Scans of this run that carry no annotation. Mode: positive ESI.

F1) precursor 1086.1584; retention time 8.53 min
| m/z | Intensity |
| ----- | ----- |
| 221.0837 | 28 |
| 400.9856 | 12 |
| 534.9691 | 23 |
| 608.9894 | 19 |
| 668.9548 | 33 |
| 742.9757 | 54 |
| 757.0250 | 16 |
| 788.8909 | 39 |
| 802.9418 | 51 |
| 831.0440 | 20 |
| 876.9606 | 133 |
| 891.0131 | 67 |
| 965.0276 | 409 |
| 1053.1008 | 601 |
| 1069.1288 | 431 |
| 1086.1592 | 1000 |

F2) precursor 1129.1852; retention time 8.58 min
| m/z | Intensity |
| ----- | ----- |
| 59.0619 | 62 |
| 221.0793 | 37 |
| 429.0791 | 9 |
| 429.0981 | 14 |
| 920.9103 | 7 |
| 964.9851 | 28 |
| 1007.0938 | 14 |
| 1009.3636 | 22 |
| 1028.8724 | 22 |
| 1067.1726 | 22 |
| 1068.8770 | 7 |
| 1068.9117 | 41 |
| 1069.0038 | 7 |
| 1112.2998 | 38 |
| 1129.1898 | 1000 |

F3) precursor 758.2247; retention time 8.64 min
| m/z | Intensity |
| ----- | ----- |
| 147.0658 | 23 |
| 149.0453 | 14 |
| 207.0328 | 19 |
| 221.0846 | 65 |
| 225.0427 | 11 |
| 267.0005 | 13 |
| 281.0522 | 271 |
| 295.1041 | 17 |
| 299.0627 | 54 |
| 326.9668 | 26 |
| 341.0193 | 138 |
| 355.0715 | 109 |
| 359.0294 | 20 |
| 415.0378 | 105 |
| 429.0896 | 174 |
| 503.1094 | 246 |
| 755.7928 | 13 |
| 758.2224 | 1000 |

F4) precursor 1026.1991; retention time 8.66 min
| m/z | Intensity |
| ----- | ----- |
| 221.0840 | 33 |
| 355.0731 | 11 |
| 400.9847 | 11 |
| 475.0068 | 13 |
| 534.9717 | 13 |
| 594.9393 | 29 |
| 608.9871 | 37 |
| 668.9528 | 11 |
| 683.0134 | 28 |
| 728.9207 | 44 |
| 742.9763 | 67 |
| 816.9930 | 145 |
| 831.0428 | 56 |
| 905.0588 | 358 |
| 919.0978 | 11 |
| 993.1341 | 386 |
| 1009.1636 | 111 |
| 1026.1919 | 1000 |

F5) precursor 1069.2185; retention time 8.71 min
| m/z | Intensity |
| ----- | ----- |
| 59.0626 | 78 |
| 88.1113 | 6 |
| 780.8038 | 11 |
| 867.0143 | 42 |
| 885.0244 | 6 |
| 964.9894 | 44 |
| 965.0534 | 44 |
| 988.9383 | 13 |
| 1006.9974 | 6 |
| 1007.1027 | 13 |
| 1009.0699 | 13 |
| 1069.2170 | 1000 |

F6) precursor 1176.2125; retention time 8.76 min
| m/z | Intensity |
| ----- | ----- |
| 221.0838 | 21 |
| 534.9723 | 15 |
| 608.9878 | 15 |
| 668.9517 | 21 |
| 742.9730 | 35 |
| 788.8878 | 23 |
| 802.9401 | 28 |
| 876.9590 | 83 |
| 891.0134 | 52 |
| 950.9790 | 20 |
| 965.0300 | 312 |
| 1039.0472 | 42 |
| 1053.1011 | 580 |
| 1069.1329 | 636 |
| 1127.1168 | 37 |
| 1141.1718 | 119 |
| 1159.1846 | 195 |
| 1176.2103 | 1000 |

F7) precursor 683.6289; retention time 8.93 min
| m/z | Intensity |
| ----- | ----- |
| 59.0625 | 156 |
| 293.2100 | 69 |
| 383.3134 | 167 |
| 384.3167 | 176 |
| 409.3398 | 94 |
| 410.3311 | 118 |
| 413.2615 | 103 |
| 497.2775 | 67 |
| 521.4431 | 68 |
| 522.4611 | 89 |
| 545.2846 | 119 |
| 563.2888 | 113 |
| 578.5221 | 208 |
| 579.5342 | 453 |
| 610.3943 | 96 |
| 623.3133 | 369 |
| 666.4609 | 301 |
| 683.6228 | 1000 |

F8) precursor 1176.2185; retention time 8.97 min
| m/z | Intensity |
| ----- | ----- |
| 221.0836 | 22 |
| 668.9576 | 24 |
| 742.9728 | 40 |
| 788.8907 | 27 |
| 802.9395 | 46 |
| 876.9600 | 103 |
| 891.0114 | 64 |
| 965.0310 | 418 |
| 1053.1006 | 769 |
| 1069.1271 | 1000 |
| 1141.1738 | 255 |
| 1159.1849 | 149 |
| 1176.2102 | 859 |

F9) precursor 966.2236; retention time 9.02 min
| m/z | Intensity |
| ----- | ----- |
| 221.0839 | 61 |
| 281.0518 | 16 |
| 355.0722 | 16 |
| 460.9559 | 18 |
| 475.0029 | 15 |
| 534.9702 | 44 |
| 549.0192 | 29 |
| 594.9366 | 54 |
| 608.9861 | 25 |
| 623.0394 | 28 |
| 668.9556 | 77 |
| 683.0071 | 78 |
| 757.0276 | 120 |
| 771.0762 | 77 |
| 845.0973 | 235 |
| 933.1683 | 382 |
| 949.2023 | 194 |
| 966.2268 | 1000 |

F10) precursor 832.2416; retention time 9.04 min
| m/z | Intensity |
| ----- | ----- |
| 147.0655 | 10 |
| 207.0317 | 10 |
| 221.0845 | 63 |
| 266.9996 | 17 |
| 281.0517 | 106 |
| 295.1036 | 14 |
| 299.0617 | 19 |
| 341.0183 | 41 |
| 355.0709 | 352 |
| 400.9855 | 14 |
| 415.0370 | 44 |
| 429.0892 | 66 |
| 489.0570 | 11 |
| 503.1078 | 65 |
| 577.1251 | 31 |
| 815.2155 | 17 |
| 829.5690 | 10 |
| 832.2406 | 1000 |

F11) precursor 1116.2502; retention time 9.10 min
| m/z | Intensity |
| ----- | ----- |
| 221.0839 | 38 |
| 594.9340 | 24 |
| 608.9910 | 30 |
| 668.9544 | 21 |
| 683.0146 | 36 |
| 728.9263 | 46 |
| 742.9752 | 58 |
| 816.9921 | 139 |
| 831.0486 | 78 |
| 905.0672 | 413 |
| 993.1380 | 675 |
| 1009.1633 | 1000 |
| 1081.2083 | 54 |
| 1099.2209 | 122 |
| 1116.2437 | 873 |

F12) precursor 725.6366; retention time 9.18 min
| m/z | Intensity |
| ----- | ----- |
| 59.0635 | 141 |
| 335.1264 | 343 |
| 413.2661 | 234 |
| 414.2809 | 22 |
| 515.2681 | 14 |
| 610.5798 | 16 |
| 645.4875 | 32 |
| 665.2979 | 22 |
| 665.3962 | 22 |
| 665.4550 | 49 |
| 665.5818 | 27 |
| 665.6000 | 27 |
| 667.5871 | 36 |
| 673.4296 | 22 |
| 690.4849 | 89 |
| 708.5123 | 17 |
| 723.2953 | 11 |
| 725.6384 | 1000 |

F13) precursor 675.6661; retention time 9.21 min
| m/z | Intensity |
| ----- | ----- |
| 360.3522 | 712 |
| 640.6284 | 1000 |
| 658.6393 | 36 |
| 675.6649 | 219 |

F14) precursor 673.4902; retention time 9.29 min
| m/z | Intensity |
| ----- | ----- |
| 358.3445 | 179 |
| 638.6141 | 1000 |
| 638.6605 | 22 |
| 656.6032 | 60 |
| 664.6417 | 115 |
| 664.6649 | 26 |
| 673.4946 | 23 |

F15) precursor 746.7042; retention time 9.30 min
| m/z | Intensity |
| ----- | ----- |
| 60.0492 | 25 |
| 88.0784 | 33 |
| 88.1132 | 1000 |
| 89.0737 | 85 |
| 89.1159 | 113 |
| 89.1263 | 26 |
| 102.1286 | 37 |
| 360.3661 | 20 |
| 382.3351 | 35 |
| 406.3568 | 29 |
| 640.6241 | 282 |
| 640.6489 | 45 |
| 642.6302 | 36 |
| 658.6337 | 27 |
| 680.6249 | 406 |
| 686.6278 | 390 |
| 686.6838 | 70 |

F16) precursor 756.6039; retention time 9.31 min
| m/z | Intensity |
| ----- | ----- |
| 337.2422 | 201 |
| 355.2530 | 66 |
| 397.2910 | 24 |
| 415.3015 | 8 |
| 416.3137 | 16 |
| 635.5585 | 11 |
| 696.5824 | 395 |
| 714.5920 | 33 |
| 756.6062 | 1000 |

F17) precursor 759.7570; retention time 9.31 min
| m/z | Intensity |
| ----- | ----- |
| 100.1135 | 68 |
| 102.0934 | 30 |
| 102.1287 | 789 |
| 337.2362 | 142 |
| 338.2595 | 48 |
| 339.2465 | 44 |
| 339.3409 | 27 |
| 356.2759 | 21 |
| 397.2873 | 33 |
| 400.3054 | 30 |
| 696.5773 | 264 |
| 696.6186 | 54 |
| 697.5815 | 49 |
| 698.5920 | 39 |
| 699.5596 | 39 |
| 699.5923 | 98 |
| 699.6276 | 29 |
| 759.7526 | 1000 |

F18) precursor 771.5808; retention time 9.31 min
| m/z | Intensity |
| ----- | ----- |
| 339.3449 | 13 |
| 352.2180 | 117 |
| 360.3509 | 40 |
| 370.2290 | 45 |
| 431.2844 | 129 |
| 449.3040 | 18 |
| 473.2979 | 24 |
| 491.3040 | 35 |
| 640.6085 | 31 |
| 640.6342 | 93 |
| 651.5229 | 12 |
| 706.4720 | 25 |
| 711.5604 | 289 |
| 729.5773 | 51 |
| 753.5471 | 11 |
| 753.5758 | 55 |
| 754.5216 | 13 |
| 771.5818 | 1000 |

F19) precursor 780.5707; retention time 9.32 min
| m/z | Intensity |
| ----- | ----- |
| 360.3487 | 32 |
| 421.2292 | 26 |
| 440.2855 | 27 |
| 482.2928 | 28 |
| 492.3476 | 47 |
| 640.6281 | 1000 |
| 640.6824 | 21 |
| 736.5694 | 80 |
| 745.6122 | 127 |
| 745.6345 | 192 |
| 762.5558 | 35 |
| 762.5840 | 64 |
| 763.6595 | 47 |
| 780.5732 | 940 |

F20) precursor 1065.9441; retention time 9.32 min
| m/z | Intensity |
| ----- | ----- |
| 149.0234 | 106 |
| 167.0349 | 30 |
| 261.1492 | 31 |
| 279.1584 | 73 |
| 360.3511 | 42 |
| 391.2845 | 1000 |
| 408.3081 | 34 |
| 640.6288 | 761 |
| 658.6360 | 25 |
| 675.6664 | 268 |
| 1065.9419 | 210 |

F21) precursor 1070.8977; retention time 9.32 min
| m/z | Intensity |
| ----- | ----- |
| 413.2670 | 975 |
| 680.6218 | 1000 |
| 1070.9010 | 829 |

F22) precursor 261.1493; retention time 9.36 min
| m/z | Intensity |
| ----- | ----- |
| 98.9765 | 1000 |
| 99.9798 | 290 |
| 100.9795 | 62 |
| 140.0022 | 163 |
| 141.0065 | 138 |
| 156.0957 | 174 |
| 158.9967 | 194 |
| 159.0334 | 156 |
| 160.0021 | 386 |
| 160.0491 | 78 |
| 177.0112 | 227 |
| 177.0384 | 62 |
| 180.9741 | 63 |
| 191.1543 | 86 |
| 200.0310 | 66 |
| 200.0580 | 88 |
| 200.9693 | 44 |
| 201.0236 | 99 |

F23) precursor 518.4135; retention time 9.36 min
| m/z | Intensity |
| ----- | ----- |
| 57.0726 | 46 |
| 127.1116 | 102 |
| 128.1159 | 56 |
| 156.1447 | 33 |
| 327.2552 | 220 |
| 328.2585 | 424 |
| 329.1829 | 21 |
| 329.2581 | 466 |
| 355.2850 | 260 |
| 356.2882 | 583 |
| 357.2290 | 107 |
| 357.2914 | 1000 |
| 385.2598 | 45 |
| 399.2675 | 51 |
| 399.2894 | 25 |
| 421.3547 | 91 |
| 438.3698 | 67 |
| 483.3463 | 20 |

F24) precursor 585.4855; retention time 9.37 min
| m/z | Intensity |
| ----- | ----- |
| 59.0636 | 1000 |
| 102.1256 | 41 |
| 195.1872 | 284 |
| 413.0199 | 83 |
| 413.2766 | 413 |
| 585.4879 | 754 |

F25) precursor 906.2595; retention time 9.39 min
| m/z | Intensity |
| ----- | ----- |
| 207.0327 | 16 |
| 221.0850 | 73 |
| 281.0521 | 80 |
| 295.1045 | 32 |
| 299.0627 | 15 |
| 341.0191 | 94 |
| 355.0715 | 273 |
| 359.0286 | 18 |
| 400.9860 | 14 |
| 415.0373 | 31 |
| 429.0904 | 379 |
| 489.0566 | 17 |
| 503.1089 | 43 |
| 577.1292 | 15 |
| 651.1467 | 16 |
| 889.2353 | 31 |
| 903.3490 | 16 |
| 906.2592 | 1000 |

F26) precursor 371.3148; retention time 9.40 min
| m/z | Intensity |
| ----- | ----- |
| 59.0633 | 212 |
| 104.9964 | 20 |
| 129.0550 | 131 |
| 166.9551 | 191 |
| 182.9634 | 80 |
| 184.9638 | 27 |
| 266.9738 | 97 |
| 268.9770 | 1000 |
| 311.1353 | 70 |

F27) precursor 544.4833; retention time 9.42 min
| m/z | Intensity |
| ----- | ----- |
| 127.1114 | 42 |
| 155.1425 | 64 |
| 327.2538 | 80 |
| 355.2855 | 1000 |
| 383.3156 | 612 |

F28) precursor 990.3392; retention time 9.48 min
| m/z | Intensity |
| ----- | ----- |
| 100.1178 | 91 |
| 102.1273 | 339 |
| 780.1181 | 156 |
| 909.5424 | 211 |
| 930.0020 | 85 |
| 930.4302 | 43 |
| 956.1766 | 130 |
| 990.3441 | 1000 |

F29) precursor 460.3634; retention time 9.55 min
| m/z | Intensity |
| ----- | ----- |
| 57.0728 | 46 |
| 71.0528 | 30 |
| 85.1062 | 21 |
| 88.1142 | 28 |
| 99.0812 | 29 |
| 127.1131 | 71 |
| 155.1455 | 40 |
| 271.1885 | 587 |
| 299.1869 | 98 |
| 299.2222 | 1000 |
| 327.2139 | 79 |
| 327.2557 | 451 |
| 341.0169 | 28 |
| 355.2483 | 49 |
| 355.2854 | 515 |
| 363.3110 | 61 |
| 443.3600 | 32 |
| 460.3653 | 770 |

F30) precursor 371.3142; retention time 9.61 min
| m/z | Intensity |
| ----- | ----- |
| 59.0627 | 187 |
| 88.1125 | 36 |
| 102.1275 | 23 |
| 111.0453 | 20 |
| 129.0538 | 71 |
| 164.9546 | 54 |
| 166.9515 | 235 |
| 184.9619 | 120 |
| 194.9593 | 54 |
| 224.9798 | 34 |
| 266.9781 | 107 |
| 268.9766 | 1000 |
| 271.9460 | 34 |
| 311.0338 | 21 |
| 371.3155 | 161 |

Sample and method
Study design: Human vitreous was collected during surgery from patients with different eye diseases and profiled for amino acids and lipids. The design compares diagnosis groups: epiretinal membrane, proliferative diabetic retinopathy and retinal detachment. No treatments were applied.
Run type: standard
Method: positive mode
Material: lipid standards
Data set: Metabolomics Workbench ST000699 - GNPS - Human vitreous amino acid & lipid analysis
